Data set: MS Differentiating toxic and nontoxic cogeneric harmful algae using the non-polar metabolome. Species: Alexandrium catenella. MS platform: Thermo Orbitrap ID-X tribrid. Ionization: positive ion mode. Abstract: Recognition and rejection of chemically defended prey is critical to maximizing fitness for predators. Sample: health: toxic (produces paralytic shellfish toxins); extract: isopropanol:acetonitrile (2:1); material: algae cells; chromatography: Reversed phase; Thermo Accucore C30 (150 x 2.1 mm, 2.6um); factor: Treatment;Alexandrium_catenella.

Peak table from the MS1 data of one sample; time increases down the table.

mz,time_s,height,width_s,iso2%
360.181,72,8.1e5,3,-
846.615,72,6.9e5,5,10
802.589,72,6.7e5,6,15
890.641,72,5.6e5,5,18
332.316,72,5.4e5,3,-
346.310,72,5.4e5,4,-
326.952,72,4.6e5,4,19
758.563,73,6.4e5,6,9
578.369,73,5.9e5,5,9
217.159,73,4.7e5,4,-
695.325,74,1.3e6,4,8
269.165,74,6.5e5,3,-
958.552,74,6.3e5,8,-
268.227,74,6.0e5,3,-
718.401,74,5.7e5,4,-
1069.716,75,6.5e5,4,27
304.285,75,5.5e5,9,-
1086.743,75,4.8e5,3,22
724.442,76,1.3e6,6,11
437.193,76,1.1e6,7,-
696.411,76,6.3e5,6,10
271.144,76,1.3e6,3,-
361.342,77,6.5e5,3,-
372.274,78,4.6e5,7,-
460.327,79,5.5e5,4,-
697.341,79,2.0e6,3,7
720.417,79,8.4e5,3,-
596.437,79,6.4e5,4,-
508.384,80,1.3e6,4,-
552.411,80,1.1e6,4,5
420.332,80,5.0e5,4,-
304.300,81,2.0e6,3,3
464.358,81,1.1e6,4,-
510.343,81,9.2e5,4,-
958.552,81,8.4e5,4,18
492.389,81,4.5e5,4,-
448.363,81,4.5e5,4,-
372.136,83,4.7e5,3,-
492.353,84,4.1e6,4,3
297.326,84,8.0e5,3,-
458.288,86,8.5e5,4,-
500.335,86,5.0e5,4,-
556.348,86,4.6e6,3,5
349.237,86,3.5e6,4,2
1043.555,86,1.8e6,3,18
257.190,86,1.1e6,3,-
511.290,86,1.1e6,3,5
493.280,86,1.0e6,3,5
354.984,87,1.7e6,3,22
1053.722,87,1.1e6,3,26
422.328,87,8.2e5,4,-
692.416,88,2.1e6,5,11
664.385,88,7.3e5,4,14
637.229,88,6.7e5,3,-
718.401,91,3.0e6,3,8
506.369,91,2.0e6,3,5
536.358,91,2.4e6,4,6
398.326,91,7.9e5,3,-
335.258,91,4.5e5,3,-
388.212,92,1.8e6,3,2
752.473,92,5.2e5,6,12
530.332,93,4.6e6,3,4
535.288,93,1.4e6,3,-
512.358,93,9.6e5,3,-
351.253,93,9.3e5,4,-
558.364,93,8.9e5,3,-
267.172,94,7.3e5,3,-
923.678,94,2.7e6,2,10
945.660,94,1.3e6,3,18
562.359,94,1.0e6,3,-
465.350,94,8.2e5,3,-
646.326,94,6.6e5,4,-
476.358,96,2.4e6,3,-
332.331,96,1.5e6,3,-
333.335,96,6.2e5,3,-
316.321,97,3.4e6,3,-
358.201,97,4.6e5,3,-
692.416,97,8.9e5,4,-
584.356,97,6.1e5,3,-
546.364,98,1.1e6,6,-
386.290,98,4.1e6,3,-
1053.722,98,1.6e6,4,23
428.337,98,1.4e6,2,-
708.411,98,1.0e6,2,-
928.621,98,7.6e5,3,16
442.353,98,7.4e5,3,-
309.206,98,6.7e5,3,-
680.379,98,5.6e5,4,-
337.237,98,5.4e5,3,-
341.232,98,5.1e5,3,-
451.314,98,4.9e5,3,-
473.327,98,4.5e5,3,-
884.594,99,1.5e6,3,14
514.387,99,5.7e5,2,-
840.568,99,3.1e6,3,12
472.340,99,1.1e6,3,-
299.162,99,7.6e5,3,-
443.288,99,7.1e5,3,-
814.521,99,5.4e5,2,-
421.233,100,3.0e6,3,-
